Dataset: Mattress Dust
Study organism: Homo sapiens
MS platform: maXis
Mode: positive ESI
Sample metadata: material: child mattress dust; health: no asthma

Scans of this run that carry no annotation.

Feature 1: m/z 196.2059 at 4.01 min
196.2049 999
115.1289 48
114.1259 255

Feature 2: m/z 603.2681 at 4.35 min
433.1699 27
417.1639 43
416.1659 223
415.1632 999
263.0796 337
246.0729 67
245.0678 450
228.0634 50
227.0579 448
209.0450 32

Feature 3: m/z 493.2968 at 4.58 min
493.2983 999
491.2649 46
133.0852 63

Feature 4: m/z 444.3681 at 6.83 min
444.3678 558
326.2734 70
325.2717 231
308.2646 265
307.2622 999
263.2360 87
245.2254 163
119.0850 69
109.1002 70
99.0439 140

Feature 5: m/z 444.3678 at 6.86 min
444.3676 462
325.2727 169
308.2661 250
307.2608 999
263.2363 231
245.2261 120
163.1468 79
123.1141 75
99.0436 194
95.0829 84

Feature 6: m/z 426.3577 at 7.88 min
426.3569 180
309.2710 39
308.2647 218
307.2617 999
195.1380 27
151.1474 22
147.1149 34
121.1022 47
109.1002 45
95.0859 32

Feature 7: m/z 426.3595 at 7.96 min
426.3584 79
323.3140 261
322.3100 999
308.2648 126
307.2624 442
109.1001 59

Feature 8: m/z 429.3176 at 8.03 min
429.3157 999
427.3679 53
308.2621 63
307.2635 115
113.9654 52

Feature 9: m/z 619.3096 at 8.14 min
619.3101 999
499.3629 112

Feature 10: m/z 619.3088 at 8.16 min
619.3103 999
617.3701 45
500.3615 31
499.3618 65
177.1097 22

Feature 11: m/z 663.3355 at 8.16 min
663.3341 999
661.3796 15
544.3837 30
543.3834 84

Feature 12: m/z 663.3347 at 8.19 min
663.3348 999
561.3943 25
545.3944 25
543.3823 68
177.1080 23

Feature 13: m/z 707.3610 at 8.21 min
707.3623 999
608.4252 37
607.4290 48
605.4243 22
587.4128 35

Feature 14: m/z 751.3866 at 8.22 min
751.3845 999
651.4445 51
650.4553 63

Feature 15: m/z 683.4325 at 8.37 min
683.4315 999

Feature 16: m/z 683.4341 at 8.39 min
683.4321 999

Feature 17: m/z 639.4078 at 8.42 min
639.4085 999

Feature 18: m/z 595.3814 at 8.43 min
595.3811 999
509.2725 27

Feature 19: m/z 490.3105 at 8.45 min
490.3094 999
487.7951 38
415.2616 35
377.2141 47
334.1936 50
333.1864 57
177.1110 78
144.0751 44
133.0854 67

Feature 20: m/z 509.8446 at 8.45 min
508.3310 451
507.3285 999
451.2094 31
433.2031 42
422.2251 37
188.0996 34
166.0921 36
142.0657 39

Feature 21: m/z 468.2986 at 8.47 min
468.2981 999
466.2974 84
465.7893 50
465.2928 85
386.1895 43
385.1765 58
377.2175 77
375.1953 46
144.0742 75
133.0841 86

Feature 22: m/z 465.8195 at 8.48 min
464.3039 421
463.3021 999
417.2072 51
385.1730 55
377.1986 92
338.1674 46
337.1628 56
177.1127 69
144.0725 51
133.0851 81

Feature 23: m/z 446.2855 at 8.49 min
446.2847 999
443.7744 121

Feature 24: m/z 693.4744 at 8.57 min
693.4741 999

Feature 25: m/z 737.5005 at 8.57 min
737.4999 999
383.1749 23

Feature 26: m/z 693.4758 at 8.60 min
693.4747 999

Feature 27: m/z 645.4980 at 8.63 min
627.4591 422
257.2495 314
221.1370 237
177.1114 999
169.1981 279
135.0973 255
133.0861 878

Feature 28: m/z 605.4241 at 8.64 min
605.4233 999
383.1871 5

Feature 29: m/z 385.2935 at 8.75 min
385.2934 999
327.2914 9
325.3283 9
324.3257 26
298.2816 35
297.2784 105

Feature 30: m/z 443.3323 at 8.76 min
443.3301 733
325.3128 107
324.3039 52
323.2922 119
311.2864 55
310.2811 260
309.2792 999
283.2625 49
